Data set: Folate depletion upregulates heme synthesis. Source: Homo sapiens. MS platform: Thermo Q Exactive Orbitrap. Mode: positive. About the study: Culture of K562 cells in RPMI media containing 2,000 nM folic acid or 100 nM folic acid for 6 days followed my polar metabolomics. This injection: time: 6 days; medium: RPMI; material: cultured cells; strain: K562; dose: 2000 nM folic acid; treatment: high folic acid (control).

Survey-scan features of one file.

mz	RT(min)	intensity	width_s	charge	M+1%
193.022	6.65	5.1e5	11	-	-
373.088	6.65	3.6e5	13	-	-
134.081	6.65	2.8e5	11	-	-
462.125	6.65	2.6e5	15	-	-
399.054	6.65	2.1e5	13	-	-
462.088	6.65	2.1e5	11	-	-
255.050	6.65	2.0e5	13	-	-
475.120	6.65	1.8e5	11	-	-
240.142	6.65	1.8e5	204	-	-
187.024	6.65	1.7e5	9	-	-
312.070	6.65	1.5e5	24	-	-
304.066	6.65	1.5e5	39	-	-
159.029	6.65	1.3e5	9	-	-
225.040	6.69	8.4e5	35	-	-
356.061	6.69	8.4e5	17	1	13
171.029	6.69	7.7e5	15	-	-
417.067	6.69	7.5e5	15	-	-
299.087	6.69	6.4e5	19	-	-
379.028	6.69	5.4e5	11	-	-
378.043	6.69	5.3e5	13	-	-
206.066	6.69	3.6e5	17	-	-
439.049	6.69	3.2e5	11	-	-
434.093	6.69	3.1e5	13	-	-
311.051	6.69	2.7e5	9	-	-
139.003	6.69	2.7e5	13	-	-
226.033	6.69	2.5e5	13	-	-
345.046	6.69	2.3e5	9	-	-
219.061	6.69	2.3e5	15	-	-
362.072	6.69	2.0e5	22	-	-
275.074	6.69	1.7e5	11	-	-
380.059	6.69	1.6e5	15	-	-
324.072	6.69	1.4e5	9	-	-
663.454	6.69	1.3e5	9	-	-
113.023	6.69	1.3e5	13	-	-
158.045	6.72	1.2e6	15	-	-
113.000	6.72	9.5e5	13	-	-
289.103	6.72	6.9e5	24	-	-
187.037	6.72	6.1e5	11	-	-
209.019	6.72	5.7e5	11	-	-
311.086	6.72	4.6e5	15	-	-
338.051	6.72	3.9e5	17	-	-
308.061	6.72	3.7e5	10	-	-
202.035	6.72	3.1e5	15	-	-
137.071	6.72	2.7e5	17	-	-
317.098	6.72	2.5e5	24	-	-
282.082	6.72	2.4e5	22	-	-
249.108	6.72	2.3e5	35	-	-
231.995	6.72	1.6e5	11	-	-
267.098	6.72	1.6e5	17	-	-
268.013	6.72	1.5e5	9	-	-
221.077	6.72	1.2e5	15	-	-
168.077	6.72	1.1e5	33	-	-
230.066	6.76	1.0e6	17	1	10
233.003	6.76	6.7e5	17	-	-
227.064	6.76	5.9e5	15	-	-
261.145	6.76	5.5e5	13	-	-
254.064	6.76	3.2e5	17	-	-
260.075	6.76	3.2e5	35	-	-
203.139	6.76	3.1e5	13	-	-
287.038	6.76	2.6e5	15	-	-
261.090	6.76	2.1e5	11	-	-
327.166	6.76	2.1e5	19	-	-
242.030	6.76	1.9e5	15	-	-
410.093	6.76	1.5e5	11	-	-
141.018	6.76	1.3e5	9	-	-
782.568	6.76	1.2e5	13	-	-
136.003	6.76	1.2e5	11	-	-
275.051	6.76	1.1e5	9	-	-
249.061	6.76	1.1e5	9	-	-
747.609	6.76	1.1e5	24	-	-
287.124	6.76	1.1e5	17	-	-
267.061	6.76	1.1e5	17	-	-
733.558	6.76	1.0e5	24	-	-
266.064	6.76	9.2e4	11	-	-
191.103	6.79	1.6e6	13	-	-
344.061	6.79	1.4e6	20	1	13
184.024	6.79	6.9e5	13	-	-
113.071	6.79	6.8e5	9	-	-
287.088	6.79	4.6e5	32	-	-
115.123	6.79	3.4e5	72	-	-
366.043	6.79	2.7e5	11	-	-
281.063	6.79	2.7e5	30	-	-
230.114	6.79	2.4e5	48	-	-
307.093	6.79	2.3e5	13	-	-
225.051	6.79	1.8e5	11	-	-
86.060	6.79	1.7e5	43	-	-
261.121	6.79	1.7e5	26	-	-
155.082	6.79	1.6e5	33	-	-
341.182	6.79	1.4e5	15	-	-
331.114	6.79	1.4e5	26	-	-
217.069	6.79	1.1e5	9	-	-
284.161	6.79	9.4e4	9	-	-
244.129	6.79	9.3e4	22	-	-
205.082	6.83	1.3e6	20	1	8
102.128	6.83	1.2e6	22	-	-
216.030	6.83	3.3e5	22	-	-
202.119	6.83	3.1e5	26	-	-
259.056	6.83	2.1e5	19	-	-
126.055	6.83	1.9e5	20	-	-
366.103	6.83	1.9e5	26	-	-
367.075	6.83	1.8e5	15	-	-
224.017	6.83	1.7e5	15	-	-
172.044	6.83	1.4e5	11	-	-
388.086	6.83	1.2e5	17	-	-
408.114	6.83	1.2e5	11	-	-
252.108	6.83	1.2e5	15	-	-
179.043	6.83	1.0e5	9	-	-
140.034	6.83	1.0e5	20	-	-
240.098	6.83	9.6e4	9	-	-
284.076	6.83	9.2e4	24	-	-
199.083	6.87	7.7e5	15	-	-
311.037	6.87	7.5e5	15	-	-
345.093	6.87	6.6e5	17	-	-
146.045	6.87	5.8e5	13	-	-
314.031	6.87	5.3e5	13	-	-
247.042	6.87	4.8e5	13	-	-
208.024	6.87	4.1e5	15	-	-
146.027	6.87	3.5e5	33	-	-
196.061	6.87	2.9e5	17	-	-
392.119	6.87	2.5e5	13	-	-
130.086	6.87	2.2e5	15	-	-
250.140	6.87	1.9e5	11	-	-
131.045	6.87	1.9e5	11	-	-
111.019	6.87	1.4e5	9	-	-
230.027	6.87	1.2e5	9	-	-
190.035	6.87	1.1e5	11	-	-
331.066	6.87	1.1e5	11	-	-
153.030	6.87	9.9e4	11	-	-
271.045	6.90	9.5e5	15	-	-
187.108	6.90	7.8e5	20	-	-
232.082	6.90	7.1e5	20	-	-
214.071	6.90	6.2e5	22	-	-
306.082	6.90	5.4e5	17	-	-
307.114	6.90	4.9e5	20	-	-
216.098	6.90	2.0e5	22	-	-
239.019	6.90	1.9e5	11	-	-
257.029	6.90	1.8e5	13	-	-
338.342	6.90	1.8e5	39	-	-
195.052	6.90	1.4e5	20	-	-
330.004	6.90	1.4e5	9	-	-
357.177	6.90	1.3e5	17	-	-
118.122	6.90	1.3e5	20	-	-
256.093	6.90	1.0e5	20	-	-
274.067	6.90	1.0e5	11	-	-
321.129	6.90	9.4e4	9	-	-
228.098	6.94	6.8e5	22	-	-
399.145	6.94	6.0e5	17	-	-
218.114	6.94	4.9e5	17	-	-
446.130	6.94	4.6e5	13	-	-
186.051	6.94	3.7e5	13	-	-
190.083	6.94	1.9e5	15	-	-
251.066	6.94	1.6e5	22	-	-
322.161	6.94	1.5e5	13	-	-
276.119	6.94	1.3e5	20	-	-
323.145	6.94	1.2e5	11	-	-
275.087	6.94	1.1e5	17	-	-
186.076	6.94	1.1e5	22	-	-
273.048	6.94	1.0e5	9	-	-
146.981	6.94	9.7e4	26	-	-
290.135	6.98	1.5e6	11	1	12
125.035	6.98	4.8e5	17	-	-
356.218	6.98	2.8e5	15	-	-
118.082	6.98	2.6e5	11	-	-
211.012	6.98	2.5e5	17	-	-
118.091	6.98	2.4e5	11	-	-
90.091	6.98	2.2e5	17	-	-
436.109	6.98	1.6e5	17	-	-
367.086	6.98	1.6e5	9	-	-
169.061	6.98	1.3e5	28	-	-
411.286	6.98	1.3e5	13	-	-
196.072	6.98	1.2e5	11	-	-
194.066	6.98	1.0e5	11	-	-
319.114	6.98	9.6e4	20	-	-
77.091	7.01	9.4e5	13	-	-
384.056	7.01	9.1e5	20	1	19
136.061	7.01	8.9e5	13	-	-
272.088	7.01	4.2e5	13	-	-
89.107	7.01	2.6e5	50	-	-
236.059	7.01	2.3e5	11	-	-
240.034	7.01	1.8e5	13	-	-
288.203	7.01	1.7e5	20	-	-
406.038	7.01	1.6e5	17	-	-
221.056	7.01	1.6e5	11	-	-
359.061	7.01	1.4e5	11	-	-
234.185	7.01	1.1e5	26	-	-
536.166	7.01	1.1e5	22	-	-
331.077	7.01	1.1e5	15	-	-
501.136	7.01	1.0e5	9	-	-
145.061	7.01	1.0e5	9	-	-
274.092	7.01	9.7e4	30	-	-
357.114	7.01	9.6e4	17	-	-
214.082	7.05	1.6e6	20	1	10
175.072	7.05	4.8e5	15	-	-
134.061	7.05	4.8e5	13	-	-
158.045	7.05	3.3e5	11	-	-
192.087	7.05	2.9e5	41	-	-
200.103	7.05	2.5e5	30	-	-
118.091	7.05	2.3e5	9	-	-
283.091	7.05	1.5e5	28	-	-
133.058	7.05	1.3e5	9	-	-
270.218	7.05	1.1e5	37	-	-
218.066	7.08	3.1e5	33	-	-
251.000	7.08	1.4e5	39	-	-
150.076	7.08	1.3e5	30	-	-
277.180	7.08	9.9e4	20	-	-
171.138	7.08	9.5e4	11	-	-
186.040	7.12	1.5e6	15	-	-
217.082	7.12	1.4e6	20	1	8
200.056	7.12	9.3e5	15	1	8
187.072	7.12	5.5e5	20	-	-
217.118	7.12	4.3e5	43	-	-
215.066	7.12	4.3e5	24	-	-
244.094	7.12	3.9e5	15	-	-
168.029	7.12	3.9e5	13	-	-
315.130	7.12	3.5e5	22	-	-
315.174	7.12	3.0e5	160	-	-
152.057	7.12	2.7e5	17	-	-
284.099	7.12	2.4e5	13	-	-
142.098	7.12	2.3e5	11	-	-
122.024	7.12	2.1e5	13	-	-
373.086	7.12	1.9e5	22	-	-
234.097	7.12	1.7e5	35	-	-
100.039	7.12	1.7e5	24	-	-
155.107	7.12	1.3e5	28	-	-
270.145	7.12	1.2e5	15	-	-
150.019	7.12	1.2e5	9	-	-
152.082	7.12	1.1e5	17	-	-
172.072	7.12	9.8e4	9	-	-
169.134	7.12	9.3e4	24	-	-
209.154	7.12	9.3e4	22	-	-
277.103	7.16	7.4e5	20	-	-
288.119	7.16	6.4e5	22	-	-
161.056	7.16	3.1e5	13	-	-
177.128	7.16	3.0e5	288	-	-
174.076	7.16	2.8e5	26	-	-
162.040	7.16	2.5e5	9	-	-
161.096	7.16	2.3e5	95	-	-
139.123	7.16	1.4e5	30	-	-
178.123	7.16	1.3e5	37	-	-
433.332	7.16	1.3e5	28	-	-
215.139	7.16	1.2e5	9	-	-
88.076	7.16	1.2e5	30	-	-
203.184	7.16	1.1e5	13	-	-
228.087	7.16	1.1e5	9	-	-
322.055	7.16	1.0e5	9	-	-
184.061	7.19	8.0e5	22	-	-
116.083	7.19	3.9e5	11	-	-
327.158	7.19	3.3e5	22	-	-
261.061	7.19	2.6e5	20	-	-
179.107	7.19	1.5e5	33	-	-
378.133	7.19	1.3e5	9	-	-
292.114	7.23	1.3e6	13	-	-
188.176	7.23	1.1e6	126	-	-
117.077	7.23	4.7e5	15	-	-
786.164	7.23	3.9e5	20	1	32
170.097	7.23	3.8e5	121	-	-
177.025	7.23	3.8e5	13	-	-
116.054	7.23	3.7e5	9	-	-
310.176	7.23	3.6e5	24	-	-
147.169	7.23	2.4e5	41	-	-
112.112	7.23	2.2e5	28	-	-
354.202	7.23	1.9e5	35	-	-
257.149	7.23	1.9e5	20	-	-
97.991	7.23	1.8e5	28	-	-
82.014	7.23	1.5e5	30	-	-
99.019	7.23	1.5e5	9	-	-
778.515	7.23	1.4e5	19	-	-
119.086	7.23	1.4e5	39	-	-
333.129	7.23	1.2e5	13	-	-
219.019	7.23	1.1e5	11	-	-
71.073	7.23	9.1e4	9	-	-
138.053	7.27	1.5e6	11	-	-
160.035	7.27	6.9e5	13	-	-
116.039	7.27	6.8e5	11	-	-
366.096	7.27	6.7e5	17	-	-
129.139	7.27	6.2e5	33	-	-
180.066	7.27	5.8e5	11	-	-
170.093	7.27	5.0e5	37	-	-
368.167	7.27	4.9e5	11	-	-
116.060	7.27	4.8e5	15	-	-
231.134	7.27	4.7e5	15	-	-
75.076	7.27	3.8e5	17	-	-
249.185	7.27	3.3e5	89	-	-
215.103	7.27	3.1e5	20	-	-
192.576	7.27	2.3e5	9	-	-
116.093	7.27	1.7e5	9	-	-
210.197	7.27	9.5e4	15	-	-
116.104	7.30	1.5e6	13	-	-
116.064	7.30	1.2e6	13	-	-
116.079	7.30	9.1e5	6	-	-
384.144	7.30	5.5e5	9	-	-
250.051	7.30	3.5e5	20	-	-
121.081	7.30	2.6e5	13	-	-
239.064	7.30	2.5e5	13	-	-
211.012	7.30	2.0e5	9	-	-
220.093	7.30	2.0e5	11	-	-
236.071	7.30	1.9e5	11	-	-
233.113	7.30	1.8e5	28	-	-
71.062	7.30	1.0e5	13	-	-
116.037	7.34	1.4e6	13	-	-
116.077	7.34	1.3e6	17	-	-
116.085	7.34	5.1e5	13	-	-
419.316	7.34	4.8e5	421	1	30
116.056	7.34	4.4e5	17	-	-
285.048	7.34	3.6e5	11	-	-
116.058	7.34	3.5e5	17	-	-
158.093	7.34	2.4e5	15	-	-
116.088	7.34	2.1e5	15	-	-
163.133	7.34	1.6e5	89	-	-
167.104	7.34	1.6e5	13	-	-
187.127	7.34	1.3e5	41	-	-
113.035	7.37	1.1e6	13	-	-
134.081	7.37	9.0e5	15	-	-
95.024	7.37	6.5e5	13	-	-
116.078	7.37	5.6e5	15	-	-
199.181	7.37	2.9e5	378	-	-
365.083	7.37	1.9e5	15	-	-
228.232	7.37	1.6e5	91	-	-
189.124	7.37	1.5e5	15	-	-
116.105	7.41	6.2e5	13	-	-
169.061	7.41	3.2e5	19	-	-
273.072	7.41	1.9e5	24	-	-
303.082	7.41	1.4e5	28	-	-
234.185	7.41	1.1e5	9	-	-
235.039	7.45	7.1e5	15	-	-
213.088	7.45	2.1e5	26	-	-
214.035	7.45	1.7e5	13	-	-
226.045	7.45	1.4e5	9	-	-
204.063	7.45	1.3e5	11	-	-
155.107	7.45	1.3e5	50	-	-
167.059	7.45	1.1e5	11	-	-
342.103	7.45	1.1e5	26	-	-
402.144	7.48	6.9e5	13	1	15
312.083	7.48	3.4e5	15	-	-
232.082	7.48	3.4e5	22	-	-
203.067	7.48	3.1e5	17	-	-
243.028	7.48	2.7e5	13	-	-
142.096	7.48	2.3e5	13	-	-
191.105	7.48	2.1e5	11	-	-
124.024	7.48	1.5e5	15	-	-
175.058	7.48	1.4e5	13	-	-
139.123	7.48	1.3e5	50	-	-
211.072	7.48	1.3e5	50	-	-
360.093	7.48	1.1e5	28	-	-
314.051	7.48	9.5e4	13	-	-
335.080	7.48	9.5e4	9	-	-
385.220	7.48	9.2e4	11	-	-
424.139	7.52	1.1e6	13	1	16
273.108	7.52	1.1e6	17	1	14
308.091	7.52	1.0e6	12	1	11
174.085	7.52	9.2e5	15	-	-
145.100	7.52	8.4e5	15	-	-
330.073	7.52	7.9e5	15	1	35
188.102	7.52	7.3e5	15	-	-
243.098	7.52	5.5e5	22	-	-
369.114	7.52	4.5e5	22	-	-
121.065	7.52	4.1e5	15	-	-
150.998	7.52	4.0e5	19	-	-
238.073	7.52	3.6e5	15	-	-
316.066	7.52	3.4e5	19	-	-
130.068	7.52	3.3e5	13	-	-
172.121	7.52	3.2e5	15	-	-
294.082	7.52	2.4e5	15	-	-
118.065	7.52	2.4e5	17	-	-
251.008	7.52	2.3e5	11	-	-
158.154	7.52	2.2e5	204	-	-
130.159	7.52	2.1e5	87	-	-
265.010	7.52	2.0e5	13	-	-
250.164	7.52	2.0e5	15	-	-
137.060	7.52	1.9e5	15	-	-
127.076	7.52	1.8e5	15	-	-
446.121	7.52	1.6e5	13	-	-
188.092	7.52	1.6e5	17	-	-
746.605	7.52	1.5e5	30	-	-
272.088	7.52	1.5e5	17	-	-
292.034	7.52	1.5e5	9	-	-
762.591	7.52	1.4e5	22	-	-
186.008	7.52	1.4e5	13	-	-
305.051	7.52	1.3e5	17	-	-
235.030	7.52	1.3e5	9	-	-
233.077	7.52	1.2e5	22	-	-
214.180	7.52	1.2e5	52	-	-
297.108	7.52	1.1e5	19	-	-
95.049	7.52	1.1e5	15	-	-
209.056	7.52	1.1e5	15	-	-
409.270	7.52	1.1e5	11	-	-
316.114	7.52	1.0e5	24	-	-
392.119	7.52	1.0e5	11	-	-
237.077	7.52	1.0e5	13	-	-
346.047	7.52	9.4e4	11	-	-
251.047	7.52	9.3e4	15	-	-
107.049	7.52	9.2e4	13	-	-
229.155	7.55	1.1e6	15	1	10
364.117	7.55	8.3e5	13	1	17
334.077	7.55	4.7e5	22	-	-
190.071	7.55	3.6e5	17	-	-
192.087	7.55	3.0e5	37	-	-
91.054	7.55	2.2e5	17	-	-
290.135	7.55	1.8e5	17	-	-
200.165	7.55	1.8e5	52	-	-
